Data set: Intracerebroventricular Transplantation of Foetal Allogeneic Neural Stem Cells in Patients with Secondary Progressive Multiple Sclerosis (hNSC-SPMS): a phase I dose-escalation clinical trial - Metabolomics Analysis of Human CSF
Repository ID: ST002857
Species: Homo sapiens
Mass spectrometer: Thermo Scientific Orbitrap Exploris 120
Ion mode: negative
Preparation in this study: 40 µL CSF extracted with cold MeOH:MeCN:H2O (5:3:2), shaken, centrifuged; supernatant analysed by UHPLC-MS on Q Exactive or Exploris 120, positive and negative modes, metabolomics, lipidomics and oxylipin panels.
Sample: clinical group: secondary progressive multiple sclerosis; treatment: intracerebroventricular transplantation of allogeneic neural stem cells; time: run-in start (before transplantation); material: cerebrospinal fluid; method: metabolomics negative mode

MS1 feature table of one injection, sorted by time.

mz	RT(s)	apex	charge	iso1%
536.381	188	2.1e5	1	33
561.438	188	1.6e5	1	46
717.356	188	1.3e5	-	-
718.358	188	1.1e5	-	-
721.128	188	1.1e5	-	-
613.559	188	1.0e5	-	-
723.126	188	9.9e4	1	56
663.506	188	9.5e4	1	37
897.814	188	8.7e4	1	64
130.957	188	7.5e4	-	-
513.355	188	7.0e4	-	-
641.591	188	6.9e4	-	-
511.473	189	7.4e5	1	39
313.192	189	4.3e5	1	19
277.051	189	2.6e5	-	-
161.914	189	1.7e5	-	-
323.220	189	1.5e5	-	-
291.210	189	1.3e5	-	-
158.871	189	1.3e5	-	-
807.603	189	1.0e5	1	63
789.592	189	8.6e4	1	59
340.210	189	7.9e4	-	-
179.035	189	7.5e4	-	-
614.563	189	6.7e4	-	-
160.937	189	6.6e4	-	-
65.015	189	6.0e5	-	-
169.834	189	1.8e5	-	-
83.025	189	8.1e4	-	-
927.340	189	4.6e5	1	75
581.140	189	1.9e5	-	-
791.375	189	1.3e5	1	69
917.060	189	8.5e4	1	73
731.121	189	1.3e6	1	61
789.035	189	5.4e5	1	75
311.296	189	3.3e5	1	26
717.105	189	2.3e5	-	-
718.106	189	2.0e5	1	62
340.203	190	9.8e4	-	-
306.201	190	8.2e4	-	-
953.122	190	9.9e4	1	90
242.176	190	9.1e4	-	-
157.123	190	7.6e4	-	-
147.019	190	6.6e4	-	-
393.296	190	9.2e4	-	-
176.884	191	7.2e4	-	-
582.141	191	6.9e4	-	-
595.156	191	1.0e6	1	42
445.085	191	8.1e5	1	28
929.133	191	5.9e5	1	85
126.905	191	4.4e5	-	-
598.131	191	3.5e5	1	39
575.105	191	3.2e5	1	28
956.151	191	1.6e5	1	93
893.156	191	6.7e5	1	80
343.171	191	1.9e5	-	-
805.158	191	7.2e4	-	-
136.863	191	3.1e5	-	-
595.102	191	2.5e5	-	-
363.252	191	2.3e5	1	26
655.068	191	1.2e5	-	-
808.114	191	1.1e5	-	-
755.641	191	9.4e4	1	60
146.966	191	8.6e4	-	-
611.544	192	5.4e5	1	39
216.854	192	3.6e5	-	-
745.118	192	3.4e5	1	52
377.237	192	2.2e5	1	24
783.092	192	2.1e5	1	54
781.094	192	1.9e5	-	-
782.095	192	1.7e5	-	-
339.207	192	1.0e5	-	-
597.100	192	9.7e4	-	-
337.311	192	9.2e4	-	-
221.121	192	6.7e5	-	-
126.905	192	5.1e5	-	-
80.917	192	4.8e5	-	-
163.040	192	7.9e4	-	-
149.061	192	7.4e4	-	-
339.327	192	6.5e4	-	-
631.078	193	7.5e5	1	50
655.123	193	5.0e5	1	58
884.112	193	9.6e4	-	-
217.854	193	8.5e4	-	-
886.110	193	8.3e4	-	-
641.108	193	6.6e4	-	-
857.093	193	4.6e5	1	68
658.139	193	1.4e5	-	-
685.115	193	3.0e5	1	45
425.185	193	1.1e5	-	-
421.149	193	9.9e4	-	-
817.158	193	7.7e4	-	-
136.892	194	5.4e5	-	-
653.459	194	1.4e5	-	-
583.256	194	9.2e4	-	-
160.937	194	8.7e4	-	-
172.958	194	9.8e4	-	-
613.541	194	3.1e5	1	46
535.099	194	8.1e4	-	-
680.550	194	6.9e4	-	-
587.339	194	5.6e5	1	40
